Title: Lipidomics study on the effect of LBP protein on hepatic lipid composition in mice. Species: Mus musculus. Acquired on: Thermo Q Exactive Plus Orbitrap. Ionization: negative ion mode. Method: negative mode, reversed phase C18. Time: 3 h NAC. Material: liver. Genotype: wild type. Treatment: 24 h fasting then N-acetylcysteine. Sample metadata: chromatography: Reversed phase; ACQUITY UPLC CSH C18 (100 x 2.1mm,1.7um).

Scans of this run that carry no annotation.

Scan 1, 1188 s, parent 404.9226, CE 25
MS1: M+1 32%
[333.260(365); 301.232(999); 212.053(307); 202.929(805)]

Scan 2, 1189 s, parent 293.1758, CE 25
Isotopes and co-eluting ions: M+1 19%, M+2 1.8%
[293.178(709); 249.185(95); 236.105(999); 221.154(730); 220.146(185); 208.064(154); 193.159(175)]

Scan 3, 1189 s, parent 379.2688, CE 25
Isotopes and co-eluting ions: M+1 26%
[318.218(236); 301.225(999); 250.656(267); 222.721(238); 154.071(239); 146.232(241); 130.469(245)]

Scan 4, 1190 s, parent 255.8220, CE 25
[255.822(78); 219.845(999)]

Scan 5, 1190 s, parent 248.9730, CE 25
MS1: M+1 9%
[248.973(999); 112.984(10)]

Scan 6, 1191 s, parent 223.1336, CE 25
[223.133(764); 190.887(688); 181.123(250); 179.107(337); 179.071(128); 176.836(314); 162.892(999); 161.885(574); 146.898(294); 144.905(82); 131.073(80)]

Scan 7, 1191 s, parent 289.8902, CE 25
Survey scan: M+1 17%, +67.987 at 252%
[228.155(281); 221.902(417); 177.912(999); 153.285(148); 126.297(159); 109.300(132); 101.471(146); 81.270(135); 80.136(147)]

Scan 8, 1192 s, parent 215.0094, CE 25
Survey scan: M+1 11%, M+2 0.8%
[215.009(999); 182.859(15)]

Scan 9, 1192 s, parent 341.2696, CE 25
[320.045(161); 314.033(161); 301.205(198); 299.175(160); 297.243(647); 283.265(305); 281.089(295); 239.042(307); 227.866(387); 222.841(412); 206.949(167); 158.975(197); 115.920(270); 75.008(999)]

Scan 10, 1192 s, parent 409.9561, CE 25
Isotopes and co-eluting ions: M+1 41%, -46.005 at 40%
[363.952(732); 301.217(812); 227.152(675); 227.129(999); 200.055(470); 115.011(483); 97.925(391)]

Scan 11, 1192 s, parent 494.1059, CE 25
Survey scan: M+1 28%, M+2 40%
[494.106(653); 458.130(999); 456.132(472); 366.671(34); 352.796(33); 301.228(72); 227.150(94); 222.849(220); 220.853(129)]

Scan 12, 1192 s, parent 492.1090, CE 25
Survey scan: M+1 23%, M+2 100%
[492.110(543); 456.132(999); 456.059(45); 228.095(49); 220.853(223)]

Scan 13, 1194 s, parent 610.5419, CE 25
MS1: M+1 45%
[301.235(999); 279.976(355); 168.054(407); 148.984(312); 115.147(309); 110.946(541); 97.956(359)]

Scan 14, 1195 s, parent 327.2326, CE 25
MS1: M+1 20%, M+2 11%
[301.225(424); 283.244(999); 265.096(430); 257.085(362); 229.738(405); 170.222(348); 75.008(537)]

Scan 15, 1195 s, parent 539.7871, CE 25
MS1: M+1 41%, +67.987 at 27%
[480.308(803); 352.854(999); 268.018(582); 246.016(713); 231.931(650); 198.044(733); 187.941(699); 162.933(535)]

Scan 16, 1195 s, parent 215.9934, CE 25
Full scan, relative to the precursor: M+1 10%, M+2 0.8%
[215.993(999); 157.862(11); 144.008(21); 125.872(9)]

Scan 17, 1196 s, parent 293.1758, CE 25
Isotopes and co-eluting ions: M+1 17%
[293.178(754); 249.186(91); 236.105(999); 221.154(753); 220.146(192); 208.064(104); 193.159(156)]

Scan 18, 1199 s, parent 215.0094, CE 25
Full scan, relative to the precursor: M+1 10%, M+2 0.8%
[215.009(999); 182.859(15)]

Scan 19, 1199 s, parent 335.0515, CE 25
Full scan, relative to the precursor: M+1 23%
[335.051(999); 301.245(170); 301.210(352); 265.047(788); 244.823(471); 222.889(132); 147.993(134); 144.891(159); 138.859(137); 120.085(122)]

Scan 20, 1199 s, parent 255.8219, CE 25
[255.822(65); 219.845(999)]

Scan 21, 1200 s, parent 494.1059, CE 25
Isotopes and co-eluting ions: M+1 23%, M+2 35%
[494.105(720); 458.129(999); 456.133(449); 301.224(85); 227.167(49); 227.145(69); 222.849(219); 220.853(99); 92.982(38)]

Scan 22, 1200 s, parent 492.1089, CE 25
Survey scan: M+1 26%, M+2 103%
[492.109(491); 456.132(999); 454.131(31); 220.853(235); 144.900(32)]

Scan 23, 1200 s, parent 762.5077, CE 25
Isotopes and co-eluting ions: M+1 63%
[762.516(618); 506.169(114); 327.233(656); 308.088(131); 301.246(157); 301.210(317); 283.243(322); 255.233(999); 178.010(105)]

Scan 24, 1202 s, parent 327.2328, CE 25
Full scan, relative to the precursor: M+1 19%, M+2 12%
[301.220(905); 283.242(999); 246.027(261); 110.948(265); 75.007(416)]

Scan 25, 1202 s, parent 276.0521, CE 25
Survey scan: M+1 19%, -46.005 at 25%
[208.064(999); 181.897(112); 181.836(136); 152.899(84); 141.982(84)]

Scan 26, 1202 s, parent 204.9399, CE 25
[204.940(712); 177.056(34); 162.893(999); 161.097(34); 161.060(64); 161.036(75); 160.892(35); 158.886(36); 131.034(80); 113.023(192); 110.943(38); 99.925(40); 93.034(39)]

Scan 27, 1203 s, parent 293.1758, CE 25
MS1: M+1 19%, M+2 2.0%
[293.178(790); 249.186(90); 236.105(999); 221.154(767); 221.129(30); 220.146(184); 208.065(109); 193.159(171)]

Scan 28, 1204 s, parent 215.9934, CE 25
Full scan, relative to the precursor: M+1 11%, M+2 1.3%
[215.993(999); 157.862(11); 144.008(21); 134.865(5); 125.872(8)]

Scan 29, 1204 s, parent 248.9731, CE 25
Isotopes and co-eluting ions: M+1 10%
[248.973(999); 112.984(12)]

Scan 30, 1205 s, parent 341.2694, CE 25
[341.272(270); 301.242(332); 301.202(280); 297.243(582); 281.088(428); 239.040(215); 222.841(391); 158.975(271); 115.920(342); 75.008(999)]

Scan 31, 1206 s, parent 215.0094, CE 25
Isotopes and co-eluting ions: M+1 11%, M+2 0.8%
[215.009(999); 182.860(13)]

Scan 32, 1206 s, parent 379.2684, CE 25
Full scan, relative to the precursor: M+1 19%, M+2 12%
[231.195(999); 223.953(902); 148.488(843); 145.614(881); 109.802(806); 98.269(775); 96.950(940); 85.236(831); 80.135(843); 78.670(953); 78.246(850)]

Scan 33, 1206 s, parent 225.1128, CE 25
[225.113(999); 207.103(174); 192.890(404); 181.123(285); 181.086(162); 178.833(287); 164.895(479); 163.887(288); 163.113(141); 148.900(219); 99.925(233)]

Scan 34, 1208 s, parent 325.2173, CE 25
[325.217(999); 310.737(61); 301.232(113); 279.232(68); 265.147(180); 163.112(98)]

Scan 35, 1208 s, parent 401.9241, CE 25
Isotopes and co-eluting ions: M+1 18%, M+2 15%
[365.949(197); 301.213(165); 298.169(136); 263.889(999); 240.139(162); 183.048(191); 160.861(138); 155.944(135); 144.899(143); 117.055(138)]

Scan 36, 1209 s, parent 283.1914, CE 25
[271.980(477); 265.182(947); 240.870(999); 239.201(662); 239.038(514); 221.191(743); 152.997(537); 113.962(464)]

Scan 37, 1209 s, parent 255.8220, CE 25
[255.822(77); 219.845(999)]

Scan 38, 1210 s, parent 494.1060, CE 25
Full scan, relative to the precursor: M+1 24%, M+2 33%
[494.106(693); 458.130(999); 456.130(456); 377.765(44); 301.235(71); 301.203(34); 289.890(37); 231.934(41); 227.166(43); 227.145(55); 222.850(221); 221.902(53); 220.853(107); 202.886(34)]

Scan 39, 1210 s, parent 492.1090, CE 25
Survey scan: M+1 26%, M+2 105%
[492.108(390); 456.133(999); 456.059(44); 220.853(180)]

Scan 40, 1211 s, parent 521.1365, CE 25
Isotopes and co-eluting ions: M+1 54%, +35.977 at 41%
[479.088(999); 301.207(542); 295.027(514); 227.870(849); 141.126(435)]

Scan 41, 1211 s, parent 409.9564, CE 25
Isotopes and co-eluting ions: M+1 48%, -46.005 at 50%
[231.495(975); 171.696(673); 144.899(752); 98.269(999); 79.386(715); 78.671(669); 77.327(606); 75.411(810)]

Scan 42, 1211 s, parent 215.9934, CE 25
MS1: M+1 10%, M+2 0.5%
[215.993(999); 157.862(10); 144.008(22); 125.872(8)]

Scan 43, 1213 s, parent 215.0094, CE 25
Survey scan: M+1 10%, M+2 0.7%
[215.009(999); 182.859(15)]

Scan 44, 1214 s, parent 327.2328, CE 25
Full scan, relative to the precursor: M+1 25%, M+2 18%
[283.242(999); 274.879(506); 269.212(497); 227.109(401); 158.035(485); 147.170(388); 146.936(388); 114.906(392); 94.907(419); 75.008(718)]

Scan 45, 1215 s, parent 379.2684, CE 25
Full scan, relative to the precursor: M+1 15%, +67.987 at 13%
[311.168(446); 301.221(999); 147.937(293); 112.016(246); 110.940(325)]

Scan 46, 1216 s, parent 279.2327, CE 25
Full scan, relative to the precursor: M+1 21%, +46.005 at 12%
[279.233(999); 92.927(30)]

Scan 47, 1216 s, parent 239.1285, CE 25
[239.127(629); 206.942(457); 195.173(204); 195.139(999); 195.104(153); 164.895(270); 154.063(173); 151.112(172); 112.984(204); 102.956(675)]

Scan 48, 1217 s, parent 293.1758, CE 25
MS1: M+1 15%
[293.177(658); 249.185(96); 236.132(35); 236.105(999); 221.154(723); 220.146(175); 208.064(167); 193.159(177)]

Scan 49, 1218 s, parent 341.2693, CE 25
[341.271(310); 301.228(715); 297.244(404); 283.264(423); 281.087(471); 239.040(349); 222.840(398); 182.224(158); 168.937(163); 158.975(244); 115.920(250); 101.023(136); 89.023(159); 75.008(999)]

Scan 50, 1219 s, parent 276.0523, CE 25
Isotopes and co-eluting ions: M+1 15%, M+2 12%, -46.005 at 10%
[227.133(91); 227.111(73); 208.064(999); 167.915(39)]

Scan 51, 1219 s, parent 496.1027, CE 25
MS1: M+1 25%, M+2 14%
[496.103(730); 460.127(604); 458.130(999); 301.220(383); 227.199(579); 227.174(222); 110.937(225)]

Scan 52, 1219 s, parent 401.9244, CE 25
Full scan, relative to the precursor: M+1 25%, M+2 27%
[301.236(366); 272.886(294); 263.890(999); 92.014(261)]

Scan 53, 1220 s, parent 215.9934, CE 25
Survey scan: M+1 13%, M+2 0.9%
[215.993(999); 157.863(12); 144.008(23); 125.873(9)]

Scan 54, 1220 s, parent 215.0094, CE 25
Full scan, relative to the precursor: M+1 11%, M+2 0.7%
[215.009(999); 182.859(15)]

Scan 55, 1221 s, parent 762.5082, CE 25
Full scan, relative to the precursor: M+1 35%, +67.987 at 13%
[762.514(636); 327.232(999); 283.243(414); 255.234(588); 228.940(258)]

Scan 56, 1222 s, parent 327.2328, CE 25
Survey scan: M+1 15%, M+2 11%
[283.243(999); 103.871(685); 75.007(543)]

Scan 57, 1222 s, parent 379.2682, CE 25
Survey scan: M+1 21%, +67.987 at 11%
[354.527(942); 342.631(872); 115.354(796); 87.657(999); 83.428(809)]

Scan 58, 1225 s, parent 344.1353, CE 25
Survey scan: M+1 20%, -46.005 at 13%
[316.260(354); 301.236(786); 276.051(393); 248.002(338); 212.232(341); 208.064(999); 110.933(406); 94.992(270)]

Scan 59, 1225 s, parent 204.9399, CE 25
[204.940(697); 162.893(999); 161.059(30); 161.035(43); 131.033(39); 113.023(76)]

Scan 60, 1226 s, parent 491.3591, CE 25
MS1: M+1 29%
[301.208(999); 119.358(417); 110.937(406); 79.297(484)]

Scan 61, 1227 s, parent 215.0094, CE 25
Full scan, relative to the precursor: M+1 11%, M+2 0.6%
[215.127(8); 215.058(8); 215.048(7); 215.009(999); 214.960(6)]

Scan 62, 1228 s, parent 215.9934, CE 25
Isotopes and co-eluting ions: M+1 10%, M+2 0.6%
[215.993(999); 144.008(21)]

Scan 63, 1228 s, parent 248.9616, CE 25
[154.973(133); 112.985(999)]

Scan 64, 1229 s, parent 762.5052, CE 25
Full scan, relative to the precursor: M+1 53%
[762.510(542); 563.645(525); 545.462(312); 529.261(299); 362.248(299); 327.233(999); 301.224(543); 255.233(511); 185.098(300); 144.059(259); 110.932(307)]

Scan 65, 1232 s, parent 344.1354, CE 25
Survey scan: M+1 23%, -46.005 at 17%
[301.237(999); 208.064(592); 110.088(410)]

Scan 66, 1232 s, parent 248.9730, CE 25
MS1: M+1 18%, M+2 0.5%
[248.973(999); 112.985(151)]

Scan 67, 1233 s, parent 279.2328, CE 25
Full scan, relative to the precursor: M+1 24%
[279.233(999); 144.902(34)]

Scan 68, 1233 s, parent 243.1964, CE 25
[243.198(747); 225.149(227); 225.111(104); 200.055(118); 174.955(999); 163.153(72); 153.975(86); 150.842(82); 146.960(259); 125.097(133); 110.023(79)]

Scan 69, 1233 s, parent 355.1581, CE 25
[355.158(999); 301.217(401); 259.064(251); 227.069(747)]

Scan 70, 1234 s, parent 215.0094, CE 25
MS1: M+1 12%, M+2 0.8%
[215.127(8); 215.057(6); 215.048(6); 215.009(999); 214.970(5); 214.960(9)]

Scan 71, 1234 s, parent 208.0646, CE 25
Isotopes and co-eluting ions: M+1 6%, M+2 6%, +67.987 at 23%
[208.064(999); 168.046(18); 164.107(35); 164.035(15); 163.986(23); 122.024(21)]

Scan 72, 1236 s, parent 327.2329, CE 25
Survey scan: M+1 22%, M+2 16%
[301.220(390); 283.241(390); 204.149(374); 201.173(279); 158.148(278); 146.938(999); 75.007(274)]

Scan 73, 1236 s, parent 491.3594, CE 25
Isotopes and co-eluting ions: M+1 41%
[213.188(915); 190.244(837); 131.966(879); 109.862(842); 94.948(957); 94.941(999)]

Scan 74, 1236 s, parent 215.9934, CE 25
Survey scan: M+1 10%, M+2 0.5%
[215.993(999); 144.008(19)]

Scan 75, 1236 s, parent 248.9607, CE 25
[112.985(999)]

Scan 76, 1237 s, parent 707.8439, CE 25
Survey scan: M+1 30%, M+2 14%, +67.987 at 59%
[698.523(126); 557.560(129); 435.892(173); 367.906(999); 301.213(113); 299.917(721); 231.932(519); 198.205(123); 112.984(293)]

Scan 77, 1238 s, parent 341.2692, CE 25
[341.270(264); 301.199(235); 297.243(717); 283.264(437); 222.839(197); 177.005(174); 144.919(156); 75.008(999)]

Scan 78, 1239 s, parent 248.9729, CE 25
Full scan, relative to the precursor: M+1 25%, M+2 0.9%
[248.973(999); 112.985(331)]

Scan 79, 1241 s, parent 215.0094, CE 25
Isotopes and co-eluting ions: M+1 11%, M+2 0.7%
[215.128(9); 215.058(10); 215.048(5); 215.009(999); 214.961(5)]

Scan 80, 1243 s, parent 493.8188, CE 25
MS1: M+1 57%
[485.209(332); 401.806(999); 273.921(394); 231.328(440); 119.550(303); 96.474(318); 87.657(375)]

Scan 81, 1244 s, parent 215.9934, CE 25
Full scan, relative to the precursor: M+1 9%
[215.993(999); 144.008(19)]

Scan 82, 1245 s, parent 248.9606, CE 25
[112.985(999)]

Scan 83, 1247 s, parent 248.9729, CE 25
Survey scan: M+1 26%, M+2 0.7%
[248.973(999); 112.985(263)]

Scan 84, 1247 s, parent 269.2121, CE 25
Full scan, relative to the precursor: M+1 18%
[269.212(999); 225.223(43)]

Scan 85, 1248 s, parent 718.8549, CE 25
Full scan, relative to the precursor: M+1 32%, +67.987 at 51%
[310.929(410); 301.232(408); 242.943(999); 174.955(641); 167.857(205)]

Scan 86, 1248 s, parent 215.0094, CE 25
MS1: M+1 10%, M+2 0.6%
[215.128(8); 215.057(6); 215.048(6); 215.009(999); 214.959(7)]

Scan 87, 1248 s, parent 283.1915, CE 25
[283.195(999); 269.896(113); 265.181(169); 215.009(144); 87.994(106)]

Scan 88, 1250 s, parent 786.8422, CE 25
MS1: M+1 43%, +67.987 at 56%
[378.918(645); 343.779(405); 310.930(477); 242.944(999); 227.852(615); 174.956(438); 80.987(393)]

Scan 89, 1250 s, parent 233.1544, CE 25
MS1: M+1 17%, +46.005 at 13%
[233.154(999); 200.937(49); 188.942(184); 187.935(48); 176.942(80); 159.066(108); 145.923(46); 144.952(68); 117.928(60); 116.920(105); 115.919(51); 100.925(104); 99.925(52); 97.065(59)]

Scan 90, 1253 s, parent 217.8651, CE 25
[159.859(999)]

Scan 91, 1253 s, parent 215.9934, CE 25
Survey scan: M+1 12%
[215.993(999); 157.862(57); 144.008(21); 125.872(48)]
